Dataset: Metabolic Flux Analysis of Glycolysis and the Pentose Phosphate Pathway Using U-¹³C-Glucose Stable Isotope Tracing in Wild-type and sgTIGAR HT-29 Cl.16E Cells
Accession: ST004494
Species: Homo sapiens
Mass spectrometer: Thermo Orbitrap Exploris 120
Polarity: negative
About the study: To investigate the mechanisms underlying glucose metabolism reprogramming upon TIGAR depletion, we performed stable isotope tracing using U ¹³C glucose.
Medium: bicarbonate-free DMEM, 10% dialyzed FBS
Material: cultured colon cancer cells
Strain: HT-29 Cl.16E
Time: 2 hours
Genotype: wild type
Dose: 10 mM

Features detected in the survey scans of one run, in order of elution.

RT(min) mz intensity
3.88 223.0200 4.5e5
3.89 201.0255 1.4e6
3.89 118.0510 1.0e6
3.89 92.0345 7.6e5
3.89 114.0561 6.2e5
3.89 159.9654 5.2e5
3.89 179.0561 4.2e5
3.89 202.0263 1.9e5
3.89 221.0307 1.1e6
3.89 113.0245 7.5e5
3.89 311.0984 3.5e5
3.89 209.1547 2.8e5
3.89 235.9737 2.6e5
3.89 71.0139 2.4e5
3.89 181.0718 2.0e5
3.89 409.0754 1.9e5
3.89 259.0226 1.8e5
3.90 161.0455 7.3e5
3.90 85.0295 4.5e5
3.90 399.1508 4.2e5
3.90 119.0170 4.1e5
3.90 118.0412 2.9e5
3.90 167.0657 2.9e5
3.91 92.0345 6.5e5
3.91 347.0750 3.5e5
3.92 654.8632 1.8e5
3.92 164.0717 3.2e5
3.93 130.0874 6.2e5
3.93 159.9654 4.5e5
3.94 217.0030 6.1e5
3.96 242.0435 5.7e5
3.96 159.9654 4.4e5
3.96 179.0561 3.6e5
3.96 132.0303 3.2e5
3.97 116.9286 2.2e5
3.97 105.0193 1.8e5
3.98 173.0568 6.1e5
3.98 92.0345 5.5e5
3.99 116.9725 5.9e5
3.99 164.0717 2.7e5
3.99 143.9915 3.6e5
3.99 162.9399 2.8e5
4.00 154.9474 3.0e5
4.00 132.9464 2.7e5
4.01 119.9470 2.9e5
4.01 172.9579 2.3e5
4.01 130.0874 5.8e5
4.01 92.9280 2.0e5
4.02 146.9660 7.9e5
4.02 118.0510 5.1e5
4.02 116.9286 4.2e5
4.02 215.0285 9.6e5
4.02 212.0540 5.2e5
4.03 179.0561 3.9e5
4.04 118.0510 5.1e5
4.04 112.9856 4.3e5
4.04 149.0455 4.2e5
4.04 201.0255 1.2e6
4.04 168.9893 4.1e5
4.05 89.0244 1.5e6
4.05 188.0096 9.7e5
4.05 228.0280 4.1e5
4.05 105.0193 2.9e5
4.05 203.9835 2.6e5
4.05 131.0543 1.1e6
4.05 231.0025 7.0e5
4.05 92.0345 5.2e5
4.05 112.0517 4.7e5
4.05 179.0561 4.3e5
4.06 212.0540 1.8e6
4.06 299.0651 1.1e6
4.06 139.0433 9.2e5
4.06 149.0456 8.9e5
4.06 75.0088 7.8e5
4.06 154.0623 2.0e5
4.06 188.0096 9.8e5
4.06 182.0571 2.3e5
4.07 288.0701 3.1e5
4.07 116.9286 3.8e5
4.07 77.0155 1.9e5
4.08 167.0210 3.5e5
4.09 88.0404 1.3e6
4.09 146.9660 9.4e5
4.09 91.0504 3.9e5
4.09 119.9470 3.0e5
4.09 256.2363 1.9e5
4.10 167.0211 1.6e6
4.10 149.0456 5.5e5
4.10 224.0209 2.9e5
4.10 217.9524 2.1e5
4.10 117.0193 5.9e5
4.10 116.9286 5.5e5
4.10 77.0155 3.6e5
4.10 347.0750 3.5e5
4.10 224.9589 2.9e5
4.10 374.0939 2.6e5
4.10 160.9355 1.9e5
4.11 89.0244 1.7e6
4.11 220.0075 1.5e6
4.11 74.0248 6.6e5
4.11 300.0395 5.8e5
4.11 92.0345 5.2e5
4.11 293.0490 2.1e5
4.11 298.1297 1.7e5
4.11 272.9998 1.6e6
4.11 265.0477 1.5e6
4.11 215.0398 1.3e6
4.11 286.0400 1.0e6
4.11 126.0117 5.8e5
4.11 293.0328 4.2e5
4.11 283.1025 3.9e5
4.11 85.0043 3.4e5
4.11 424.0555 2.2e5
4.12 238.0471 1.6e6
4.12 283.1137 1.5e6
4.12 244.1019 8.3e5
4.12 235.0370 7.4e5
4.12 506.0583 3.0e5
4.12 241.0919 2.6e5
4.12 217.0330 2.4e5
4.12 703.0483 1.8e5
4.12 605.0712 1.6e6
4.12 523.0680 1.6e6
4.12 441.0650 1.2e6
4.12 599.0166 1.2e6
4.12 435.0101 1.2e6
4.12 566.0595 7.6e5
4.12 611.1260 6.4e5
4.12 447.0350 5.0e5
4.12 529.1229 3.5e5
4.12 670.0657 3.4e5
4.12 687.0741 1.7e6
4.12 517.0134 1.5e6
4.12 769.0773 1.4e6
4.12 851.0804 1.2e6
4.12 681.0191 1.1e6
4.12 181.9660 1.1e6
4.12 112.0517 1.0e6
4.12 143.9915 9.2e5
4.13 845.0254 1.3e6
4.13 730.0654 9.0e5
4.13 813.0156 8.0e5
4.13 125.0066 7.8e5
4.13 77.5592 7.5e5
4.13 416.0528 1.4e6
4.13 498.0557 1.4e6
4.13 334.0498 1.1e6
4.13 927.0284 6.6e5
4.13 76.2559 6.2e5
4.13 736.1212 5.2e5
4.14 666.0752 1.7e6
4.14 207.0139 1.6e6
4.14 662.0617 1.4e6
4.14 1032.0958 1.1e6
4.14 993.0845 9.4e5
4.14 911.0806 1.8e6
4.14 255.0567 1.7e6
4.14 692.9910 1.6e6
4.14 855.0001 1.5e6
4.14 715.0795 1.5e6
4.14 373.0105 1.5e6
4.14 744.0647 1.2e6
4.14 127.0013 1.2e6
4.15 537.0168 1.6e6
4.15 869.0930 1.3e6
4.15 455.0136 1.2e6
4.15 76.2561 9.8e5
4.15 580.0590 9.6e5
4.15 96.7570 9.2e5
4.15 200.9727 8.6e5
4.15 691.9974 1.4e6
4.15 158.2600 7.1e5
4.16 584.0722 1.3e6
4.16 975.6731 7.4e5
4.16 633.0009 1.8e6
4.16 469.0072 1.8e6
4.16 937.0029 1.4e6
4.17 607.1966 1.1e6
4.17 96.7570 8.6e5
4.17 446.9817 1.4e6
4.18 472.0370 1.4e6
4.18 813.0149 1.1e6
4.18 388.0378 9.9e5
4.19 106.7838 1.6e6
4.19 1020.0838 1.5e6
4.19 800.0494 1.3e6
4.19 1031.5675 8.8e5
4.19 117.2581 6.7e5
4.19 932.5279 1.5e6
4.19 137.7590 8.6e5
4.20 701.0225 1.5e6
4.20 964.0550 7.9e5
4.21 962.5515 6.8e5
4.21 88.6722 1.1e6
4.21 124.0016 9.9e5
4.21 607.2085 9.8e5
4.21 879.5457 8.7e5
4.22 715.0789 1.7e6
4.22 973.5294 1.7e6
4.22 822.0058 1.6e6
4.22 657.9996 8.3e5
4.23 143.9914 7.0e5
4.23 986.0114 1.8e6
4.24 469.0508 1.6e6
4.24 390.0337 1.3e6
4.24 607.1990 8.5e5
4.24 611.0722 8.3e5
4.24 410.9873 1.6e6
4.24 1003.5528 1.3e6
4.24 978.8988 7.8e5
4.24 178.7610 7.3e5
4.24 447.0348 6.4e5
4.25 552.0500 8.6e5
4.25 551.0042 1.7e6
4.26 551.0601 1.9e6
4.26 1045.0555 6.4e5
4.26 387.0094 1.9e6
4.26 1014.5306 1.7e6
4.26 607.1891 1.1e6
4.26 117.2581 7.2e5
4.27 879.5452 9.2e5
4.27 692.9910 6.5e5
4.28 732.0159 7.9e5
4.28 719.0473 6.9e5
4.28 964.0555 5.9e5
4.29 551.0603 1.8e6
4.29 223.0272 1.1e6
4.29 137.7590 5.6e5
4.29 607.1956 7.7e5
4.29 308.0308 6.5e5
4.30 387.0099 1.9e6
4.30 223.0126 1.1e6
4.30 813.0155 1.1e6
4.30 518.0276 1.6e6
4.30 354.0215 1.6e6
4.30 764.0367 1.6e6
4.30 862.0034 8.9e5
4.31 436.0248 1.7e6
4.31 964.0553 6.9e5
4.31 272.0186 5.8e5
4.31 82.0035 4.3e5
4.31 891.0247 1.6e6
4.31 809.0221 7.1e5
4.32 387.0431 1.9e6
4.32 469.0511 1.2e6
4.32 390.0339 8.3e5
4.32 921.0492 7.5e5
4.32 76.2561 6.1e5
4.32 904.0089 1.7e6
4.32 903.5073 6.5e5
4.32 143.0235 4.9e5
4.33 551.0044 1.4e6
4.33 388.0211 6.0e5
4.33 575.9970 4.4e5
4.34 127.0013 9.7e5
4.34 223.0127 7.8e5
4.34 650.0127 5.3e5
4.34 387.0491 7.1e5
4.34 692.9914 4.7e5
4.34 201.0575 2.7e5
4.35 509.0216 1.8e6
4.35 740.0029 1.2e6
4.35 403.0000 7.8e5
4.35 891.5269 6.8e5
4.35 797.0663 5.9e5
4.35 977.0214 5.1e5
4.35 135.0299 4.3e5
4.35 117.2580 3.3e5
4.35 387.0416 1.2e6
4.35 447.0348 8.9e5
4.35 862.0041 8.9e5
4.35 1026.0099 1.1e6
4.35 99.0063 5.5e5
4.36 427.0187 1.7e6
4.36 472.0036 6.4e5
4.36 365.0315 5.4e5
4.36 97.6723 6.4e5
4.37 895.0185 7.5e5
4.37 985.5098 4.9e5
4.37 820.0629 4.1e5
4.37 529.0698 3.3e5
4.37 345.0154 1.2e6
4.37 143.0235 3.1e5
4.37 112.9225 3.1e5
4.38 492.9903 1.5e6
4.38 423.1120 7.4e5
4.38 1026.5114 6.8e5
4.38 263.0125 6.6e5
4.38 328.9844 4.2e5
4.38 209.0044 3.6e5
4.38 591.0246 7.7e5
4.38 1015.0325 5.3e5
4.38 718.0131 4.3e5
4.38 328.0449 3.1e5
4.39 225.9945 6.4e5
4.39 915.4878 3.7e5
4.39 739.5015 2.6e5
4.39 410.0479 7.1e5
4.39 611.0408 2.6e5
4.40 283.0285 6.8e5
4.40 390.0005 6.6e5
4.40 944.5088 5.3e5
4.40 1027.0130 3.4e5
4.40 902.0662 2.3e5
4.40 119.0543 1.8e5
4.40 873.9848 8.4e5
4.40 1037.9905 4.9e5
4.40 862.5058 4.2e5
4.40 96.7570 2.6e5
4.40 411.9906 2.1e5
4.40 164.0387 1.8e6
4.40 821.5045 5.1e5
4.41 944.0066 1.1e6
4.41 1010.0358 2.7e5
4.41 741.0048 2.6e5
4.41 447.0663 2.5e5
4.41 937.0017 2.3e5
4.41 112.0517 6.7e5
4.41 387.0425 5.0e5
4.42 492.0509 8.4e5
4.42 914.9862 6.1e5
4.42 249.0162 3.7e5
4.42 1000.9825 2.9e5
4.43 485.0032 1.1e6
4.43 656.0571 5.4e5
4.43 920.0454 5.4e5
4.43 996.9890 5.2e5
4.43 697.9975 2.8e5
4.43 1003.0512 2.4e5
4.43 927.9699 2.2e5
4.43 992.9955 1.8e5
4.43 945.0088 1.7e5
4.43 780.5023 2.8e5
4.43 823.0080 2.6e5
4.43 1009.9716 2.2e5
4.44 832.9832 7.3e5
4.44 967.9684 4.3e5
4.44 469.0071 3.8e5
4.44 955.9876 6.8e5
4.44 738.0599 6.1e5
4.44 574.0539 5.9e5
4.44 874.4865 4.1e5
4.44 387.0103 3.7e5
4.44 79.5607 2.9e5
4.44 791.9818 8.0e5
4.44 956.4890 3.2e5
4.44 860.9950 3.1e5
4.44 878.9604 2.3e5
4.44 710.4807 2.0e5
4.45 1008.9695 8.5e5
4.45 885.9651 4.3e5
4.45 896.0210 2.6e5
4.45 651.0087 1.7e5
4.45 926.9670 7.9e5
4.45 217.0030 5.2e5
4.45 814.0187 3.2e5
4.45 800.0160 2.3e5
4.45 783.0256 2.2e5
4.45 130.0510 2.2e5
4.45 963.9736 1.9e5
4.46 750.9803 6.5e5
4.46 844.9639 6.2e5
4.46 709.9785 4.2e5
4.46 320.9969 3.1e5
4.46 721.9592 2.1e5
4.46 840.9700 2.1e5
4.46 886.4671 2.0e5
4.46 792.4832 4.1e5
4.46 778.9923 4.1e5
4.46 960.9638 1.7e5
4.47 833.4850 4.3e5
4.47 979.9488 2.6e5
4.47 1032.9311 2.2e5
4.47 143.9914 1.4e6
4.47 754.9733 3.5e5
4.47 803.9623 3.1e5
4.47 927.4680 2.8e5
4.47 975.9559 2.2e5
4.47 1016.9564 1.9e5
4.47 212.0540 1.8e5
4.48 672.9704 3.3e5
4.48 614.9860 2.3e5
4.48 792.9844 1.9e5
4.48 762.9606 3.2e5
4.48 897.9464 2.3e5
4.48 1009.4704 2.1e5
4.48 680.9576 1.9e5
4.49 201.0255 1.3e6
4.49 836.9764 3.7e5
4.49 1020.9500 2.2e5
4.50 143.9914 1.5e6
4.50 195.0510 8.4e5
4.50 307.9976 6.0e5
4.50 130.0874 4.7e5
4.50 696.9889 2.6e5
4.50 161.0455 2.0e5
4.50 200.0541 1.5e6
4.50 156.0278 1.3e6
4.50 88.0404 4.4e5
4.50 894.0552 2.2e5
